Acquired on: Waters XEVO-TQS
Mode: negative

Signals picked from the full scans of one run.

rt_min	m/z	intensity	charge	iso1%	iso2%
0.92	284.054	2.5e7	-	-	-
0.92	284.246	2.5e7	-	-	-
0.92	284.438	2.3e7	-	-	-
0.92	283.798	2.2e7	-	-	-
0.92	338.597	2.0e7	-	-	-
0.92	339.429	2.0e7	-	-	-
0.92	365.291	1.8e7	-	-	-
0.92	284.502	1.7e7	-	-	-
0.92	365.355	1.7e7	-	-	-
0.92	365.419	1.7e7	-	-	-
0.92	365.227	1.5e7	-	-	-
0.92	365.099	1.5e7	-	-	-
0.92	365.163	1.5e7	-	-	-
0.92	364.971	1.3e7	-	-	-
0.92	364.843	1.3e7	-	-	-
0.92	365.035	1.3e7	-	-	-
0.92	364.779	1.2e7	-	-	-
0.92	364.715	1.1e7	-	-	-
0.92	146.987	1.0e7	-	-	-
0.92	312.094	1.0e7	-	-	-
0.92	146.795	8.8e6	-	-	-
0.92	146.667	8.6e6	-	-	-
0.92	146.731	8.4e6	-	-	-
0.92	146.859	8.4e6	-	-	-
0.92	325.793	8.2e6	-	-	-
0.92	147.179	6.9e6	-	-	-
0.92	217.347	5.9e6	-	-	-
0.97	254.862	1.3e8	-	-	-
0.97	254.926	1.3e8	-	-	-
0.97	254.990	1.3e8	-	-	-
0.97	255.054	1.3e8	-	-	-
0.97	255.118	1.3e8	-	-	-
0.97	255.182	1.3e8	-	-	-
0.97	255.246	1.3e8	-	-	-
0.97	255.310	1.3e8	-	-	-
0.97	255.374	1.3e8	-	-	-
0.97	255.438	1.3e8	-	-	-
0.97	254.798	1.3e8	-	-	-
0.97	253.646	1.3e8	-	-	-
0.97	254.734	1.3e8	-	-	-
0.97	254.670	1.3e8	-	-	-
0.97	255.502	1.3e8	-	-	-
0.97	253.710	1.3e8	-	-	-
0.97	253.774	1.3e8	-	-	-
0.97	254.414	1.2e8	-	-	-
0.97	335.140	1.2e8	-	-	-
0.97	255.566	1.1e8	-	-	-
0.97	335.076	1.1e8	-	-	-
0.97	335.204	1.1e8	-	-	-
0.97	335.012	1.1e8	-	-	-
0.97	254.606	1.1e8	-	-	-
0.97	334.948	1.1e8	-	-	-
0.97	254.478	1.1e8	-	-	-
0.97	335.332	1.0e8	-	-	-
0.97	334.820	1.0e8	-	-	-
0.97	254.542	9.7e7	-	-	-
0.97	335.396	9.0e7	-	-	-
0.97	335.460	7.3e7	-	-	-
0.97	241.162	6.8e7	-	-	-
0.97	255.630	6.2e7	-	-	-
0.97	310.941	5.4e7	-	-	-
0.97	311.070	5.4e7	-	-	-
0.97	311.198	5.4e7	-	-	-
0.97	311.133	5.3e7	-	-	-
0.97	310.877	5.2e7	-	-	-
0.97	325.217	5.2e7	-	-	-
0.97	325.089	5.2e7	-	-	-
0.97	311.005	4.9e7	-	-	-
0.97	256.206	4.9e7	-	-	-
0.97	325.153	4.8e7	-	-	-
0.97	256.078	4.8e7	-	-	-
0.97	311.262	4.8e7	-	-	-
0.97	310.813	4.6e7	-	-	-
0.97	310.685	4.6e7	-	-	-
0.97	325.281	4.5e7	-	-	-
0.97	256.014	4.4e7	-	-	-
0.97	256.334	4.4e7	-	-	-
0.97	324.897	4.4e7	-	-	-
0.97	310.749	4.3e7	-	-	-
0.97	255.694	4.3e7	-	-	-
0.97	255.822	4.3e7	-	-	-
0.97	255.950	4.2e7	-	-	-
0.97	255.758	4.1e7	-	-	-
0.97	325.345	4.1e7	-	-	-
0.97	311.326	4.0e7	-	-	-
0.97	255.886	3.9e7	-	-	-
0.97	324.769	3.9e7	-	-	-
0.97	337.252	3.8e7	-	-	-
0.97	311.390	3.8e7	-	-	-
0.97	256.142	3.7e7	-	-	-
0.97	337.188	3.6e7	-	-	-
0.97	310.621	3.6e7	-	-	-
0.97	324.705	3.5e7	-	-	-
0.97	325.409	3.5e7	-	-	-
0.97	256.462	3.2e7	-	-	-
0.97	337.124	3.2e7	-	-	-
0.97	324.641	3.1e7	-	-	-
0.97	338.981	3.0e7	-	-	-
0.97	325.473	2.9e7	-	-	-
0.97	336.932	2.9e7	-	-	-
0.97	310.557	2.9e7	-	-	-
0.97	324.577	2.9e7	-	-	-
0.97	336.996	2.8e7	-	-	-
0.97	311.454	2.8e7	-	-	-
0.97	339.301	2.7e7	-	-	-
0.97	337.316	2.6e7	-	-	-
0.97	336.740	2.5e7	-	-	-
0.97	338.661	2.5e7	-	-	-
0.97	339.365	2.5e7	-	-	-
0.97	256.526	2.2e7	-	-	-
0.97	311.518	2.2e7	-	-	-
0.97	61.899	2.0e7	-	-	-
0.97	339.493	1.9e7	-	-	-
0.97	312.926	1.9e7	-	-	-
0.97	62.027	1.7e7	-	-	-
0.97	62.091	1.7e7	-	-	-
0.97	325.537	1.7e7	-	-	-
0.97	61.963	1.7e7	-	-	-
0.97	297.242	1.7e7	-	-	-
0.97	338.533	1.7e7	-	-	-
0.97	296.858	1.6e7	-	-	-
0.97	296.986	1.6e7	-	-	-
0.97	324.513	1.6e7	-	-	-
0.97	61.835	1.6e7	-	-	-
0.97	296.666	1.5e7	-	-	-
0.97	62.155	1.5e7	-	-	-
0.97	61.771	1.5e7	-	-	-
0.97	296.794	1.5e7	-	-	-
0.97	311.710	1.4e7	-	-	-
0.97	61.579	1.4e7	-	-	-
0.97	313.118	1.3e7	-	-	-
0.97	297.370	1.3e7	-	-	-
0.97	325.601	1.3e7	-	-	-
0.97	326.305	1.3e7	-	-	-
0.97	311.582	1.3e7	-	-	-
0.97	326.113	1.3e7	-	-	-
0.97	311.646	1.2e7	-	-	-
0.97	339.557	1.2e7	-	-	-
0.97	325.665	1.2e7	-	-	-
0.97	311.966	1.2e7	-	-	-
0.97	61.707	1.2e7	-	-	-
0.97	325.985	1.2e7	-	-	-
0.97	61.643	1.2e7	-	-	-
0.97	297.306	1.1e7	-	-	-
0.97	326.177	1.1e7	-	-	-
0.97	312.030	1.1e7	-	-	-
0.97	297.434	1.1e7	-	-	-
0.97	312.286	1.1e7	-	-	-
0.97	326.241	1.1e7	-	-	-
0.97	313.182	1.1e7	-	-	-
0.97	339.621	1.0e7	-	-	-
0.97	311.774	1.0e7	-	-	-
0.97	326.049	1.0e7	-	-	-
0.97	325.921	1.0e7	-	-	-
0.97	325.857	1.0e7	-	-	-
0.97	311.902	9.7e6	-	-	-
0.97	312.222	9.5e6	-	-	-
0.97	62.219	9.5e6	-	-	-
0.97	312.158	9.3e6	-	-	-
0.97	340.325	9.2e6	-	-	-
0.97	340.069	9.2e6	-	-	-
0.97	340.197	9.1e6	-	-	-
0.97	312.542	9.0e6	-	-	-
0.97	61.515	8.9e6	-	-	-
0.97	311.838	8.4e6	-	-	-
1.01	719.271	1.3e8	-	-	-
1.01	719.207	1.3e8	-	-	-
1.01	719.399	1.3e8	-	-	-
1.01	719.143	1.3e8	-	-	-
1.01	719.335	1.3e8	-	-	-
1.01	719.015	1.3e8	-	-	-
1.01	719.079	1.3e8	-	-	-
1.01	718.951	1.3e8	-	-	-
1.01	719.463	1.2e8	-	-	-
1.01	718.887	1.2e8	-	-	-
1.01	718.823	1.2e8	-	-	-
1.01	719.527	1.2e8	-	-	-
1.01	719.591	1.0e8	-	-	-
1.01	718.759	1.0e8	-	-	-
1.01	719.655	9.4e7	-	-	-
1.01	719.719	8.4e7	-	-	-
1.01	718.695	8.1e7	-	-	-
1.01	720.295	6.0e7	-	-	-
1.01	720.103	6.0e7	-	-	-
1.01	719.911	5.9e7	-	-	-
1.01	720.423	5.3e7	-	-	-
1.01	720.039	5.2e7	-	-	-
1.01	147.115	1.1e7	-	-	-
1.01	147.051	6.8e6	-	-	-
1.01	146.923	6.8e6	-	-	-
1.01	146.603	5.2e6	-	-	-
1.10	124.259	5.4e6	-	-	-
1.27	509.129	6.3e7	-	-	-
1.27	509.257	5.8e7	-	-	-
1.27	126.244	4.8e6	-	-	-
1.32	482.756	1.3e8	-	-	-
1.32	482.820	1.3e8	-	-	-
1.32	482.884	1.3e8	-	-	-
1.32	482.948	1.3e8	-	-	-
1.32	483.012	1.3e8	-	-	-
1.32	483.076	1.3e8	-	-	-
1.32	483.140	1.3e8	-	-	-
1.32	483.204	1.3e8	-	-	-
1.32	483.268	1.3e8	-	-	-
1.32	483.332	1.3e8	-	-	-
1.32	482.692	1.3e8	-	-	-
1.32	483.396	1.3e8	-	-	-
1.32	482.628	1.3e8	-	-	-
1.32	483.460	1.3e8	-	-	-
1.32	483.588	1.3e8	-	-	-
1.32	483.524	1.3e8	-	-	-
1.32	482.564	1.3e8	-	-	-
1.32	483.716	1.2e8	-	-	-
1.32	483.844	1.1e8	-	-	-
1.32	484.100	1.1e8	-	-	-
1.32	59.338	7.4e6	-	-	-
1.32	223.877	5.2e6	-	-	-
1.32	312.350	4.6e6	-	-	-
1.32	223.493	4.4e6	-	-	-
1.36	481.027	4.7e7	-	-	-
1.36	481.219	4.6e7	-	-	-
1.36	481.155	4.3e7	-	-	-
1.36	481.091	4.3e7	-	-	-
1.36	480.899	4.1e7	-	-	-
1.36	480.963	4.1e7	-	-	-
1.36	481.283	4.0e7	-	-	-
1.36	481.348	4.0e7	-	-	-
1.36	480.771	3.6e7	-	-	-
1.36	480.707	3.5e7	-	-	-
1.36	481.412	3.4e7	-	-	-
1.36	480.579	2.2e7	-	-	-
1.49	203.262	4.7e6	-	-	-
1.58	116.384	4.8e6	-	-	-
1.67	478.275	1.0e8	-	-	-
1.67	478.019	1.0e8	-	-	-
1.67	477.891	1.0e8	-	-	-
1.67	478.211	9.9e7	-	-	-
1.67	478.147	9.7e7	-	-	-
1.67	478.083	9.6e7	-	-	-
1.67	477.955	9.4e7	-	-	-
1.67	477.827	9.4e7	-	-	-
1.67	478.339	9.2e7	-	-	-
1.67	478.403	8.3e7	-	-	-
1.67	478.467	8.2e7	-	-	-
1.67	477.763	7.7e7	-	-	-
1.67	477.699	7.0e7	-	-	-
1.67	477.635	5.4e7	-	-	-
1.67	478.531	5.4e7	-	-	-
1.67	478.595	4.9e7	-	-	-
1.67	477.571	3.9e7	-	-	-
1.67	478.659	3.7e7	-	-	-
1.67	478.723	2.9e7	-	-	-
1.67	478.979	2.9e7	-	-	-
1.67	479.043	2.8e7	-	-	-
1.67	478.851	2.7e7	-	-	-
1.67	478.915	2.6e7	-	-	-
1.67	478.787	2.6e7	-	-	-
1.67	479.363	2.6e7	-	-	-
1.67	479.299	2.5e7	-	-	-
1.67	479.171	2.5e7	-	-	-
1.67	479.235	2.4e7	-	-	-
1.67	479.107	2.4e7	-	-	-
1.67	479.491	1.9e7	-	-	-
1.67	479.555	1.9e7	-	-	-
1.67	479.619	1.8e7	-	-	-
1.67	479.427	1.7e7	-	-	-
1.67	479.683	1.6e7	-	-	-
1.67	480.131	1.4e7	-	-	-
1.67	123.363	5.3e6	-	-	-
1.67	151.341	5.3e6	-	-	-
1.67	114.336	4.8e6	-	-	-
1.71	452.542	1.3e8	-	-	-
1.71	452.478	1.3e8	-	-	-
1.71	452.350	1.3e8	-	-	-
1.71	452.286	1.3e8	-	-	-
1.71	451.966	1.3e8	-	-	-
1.71	451.774	1.3e8	-	-	-
1.71	452.606	1.3e8	-	-	-
1.71	451.582	1.3e8	-	-	-
1.71	452.670	1.0e8	-	-	-
1.71	452.734	9.1e7	-	-	-
1.71	452.798	8.7e7	-	-	-
1.71	453.246	8.4e7	-	-	-
1.71	452.990	8.4e7	-	-	-
1.71	453.054	8.3e7	-	-	-
1.71	452.862	8.3e7	-	-	-
1.71	453.118	8.2e7	-	-	-
1.71	451.518	8.2e7	-	-	-
1.71	453.182	7.9e7	-	-	-
1.71	452.926	7.6e7	-	-	-
1.71	453.310	7.4e7	-	-	-
1.71	453.374	7.0e7	-	-	-
1.71	453.438	5.9e7	-	-	-
1.71	453.502	5.2e7	-	-	-
1.71	453.566	4.1e7	-	-	-
1.71	534.029	2.1e7	-	-	-
1.71	534.093	1.6e7	-	-	-
1.76	449.853	1.3e8	-	-	-
1.76	449.725	1.3e8	-	-	-
1.76	449.789	1.3e8	-	-	-
1.76	452.414	1.3e8	-	-	-
1.76	450.302	1.3e8	-	-	-
1.76	449.981	1.3e8	-	-	-
1.76	450.237	1.3e8	-	-	-
1.76	450.109	1.3e8	-	-	-
1.76	450.173	1.3e8	-	-	-
1.76	451.838	1.3e8	-	-	-
1.76	451.710	1.3e8	-	-	-
1.76	451.902	1.3e8	-	-	-
1.76	451.646	1.3e8	-	-	-
1.76	452.094	1.3e8	-	-	-
1.76	452.158	1.3e8	-	-	-
1.76	452.222	1.3e8	-	-	-
1.76	452.030	1.3e8	-	-	-
1.76	450.045	1.3e8	-	-	-
1.76	449.917	1.3e8	-	-	-
1.76	450.366	1.3e8	-	-	-
1.76	449.661	1.3e8	-	-	-
1.76	450.430	1.2e8	-	-	-
1.76	450.494	1.1e8	-	-	-
1.76	449.597	1.0e8	-	-	-
1.76	450.558	8.4e7	-	-	-
1.76	450.622	7.0e7	-	-	-
1.76	449.533	5.8e7	-	-	-
1.76	450.686	5.5e7	-	-	-
1.76	451.134	4.8e7	-	-	-
1.76	451.198	4.8e7	-	-	-
1.76	450.750	4.7e7	-	-	-
1.76	450.942	4.5e7	-	-	-
1.76	451.070	4.4e7	-	-	-
1.76	450.814	4.3e7	-	-	-
1.76	451.390	4.2e7	-	-	-
1.76	451.006	4.2e7	-	-	-
1.76	451.454	4.1e7	-	-	-
1.76	450.878	3.9e7	-	-	-
1.76	451.326	3.7e7	-	-	-
1.76	451.262	3.7e7	-	-	-
1.76	178.486	5.6e6	-	-	-
1.85	125.476	8.9e6	-	-	-
1.93	117.281	5.9e6	-	-	-
1.93	205.311	4.7e6	-	-	-
1.98	216.386	7.1e6	-	-	-
1.98	206.143	6.2e6	-	-	-
2.02	205.503	8.4e6	-	-	-
2.02	203.390	7.8e6	-	-	-
2.02	179.447	4.4e6	-	-	-
2.06	203.774	1.3e7	-	-	-
2.06	203.710	1.2e7	-	-	-
2.06	206.079	9.0e6	-	-	-
2.15	205.695	1.2e7	-	-	-
2.15	203.646	1.1e7	-	-	-
2.15	203.454	8.5e6	-	-	-
2.15	212.353	6.8e6	-	-	-
2.15	215.170	5.8e6	-	-	-
2.20	206.015	9.9e6	-	-	-
2.20	214.274	6.6e6	-	-	-
2.20	205.375	6.1e6	-	-	-
2.20	212.289	5.4e6	-	-	-
2.24	203.518	1.0e7	-	-	-
2.24	213.121	8.4e6	-	-	-
2.28	205.759	1.2e7	-	-	-
2.28	205.567	9.9e6	-	-	-
2.28	203.326	7.5e6	-	-	-
2.28	208.000	5.2e6	-	-	-
2.28	213.185	5.2e6	-	-	-
2.28	214.210	4.4e6	-	-	-
2.42	162.993	8.0e6	-	-	-
2.42	162.929	7.9e6	-	-	-
2.42	162.865	7.8e6	-	-	-
2.42	160.688	7.1e6	-	-	-
2.42	162.545	6.5e6	-	-	-
2.42	162.481	5.6e6	-	-	-
2.46	135.079	5.9e6	-	-	-
2.46	160.432	5.3e6	-	-	-
2.50	134.823	1.6e7	-	-	-
2.50	134.887	1.4e7	-	-	-
2.50	134.759	1.2e7	-	-	-
2.50	135.015	1.2e7	-	-	-
2.50	134.695	1.1e7	-	-	-
2.50	160.752	9.4e6	-	-	-
2.50	134.951	9.4e6	-	-	-
2.50	134.503	9.2e6	-	-	-
2.50	134.631	8.7e6	-	-	-
2.50	162.737	8.6e6	-	-	-
2.50	160.880	8.4e6	-	-	-
2.50	134.567	8.2e6	-	-	-
2.50	162.801	8.1e6	-	-	-
2.50	162.609	8.1e6	-	-	-
2.50	162.673	7.5e6	-	-	-
2.50	160.944	7.4e6	-	-	-
2.50	160.624	7.4e6	-	-	-
2.50	160.368	7.1e6	-	-	-
2.50	160.816	6.6e6	-	-	-
2.50	160.560	6.2e6	-	-	-
2.50	163.057	5.9e6	-	-	-
2.50	161.008	5.8e6	-	-	-
2.50	134.439	5.5e6	-	-	-
2.50	162.353	4.8e6	-	-	-
2.55	197.692	3.3e7	-	-	-
2.55	197.628	3.2e7	-	-	-
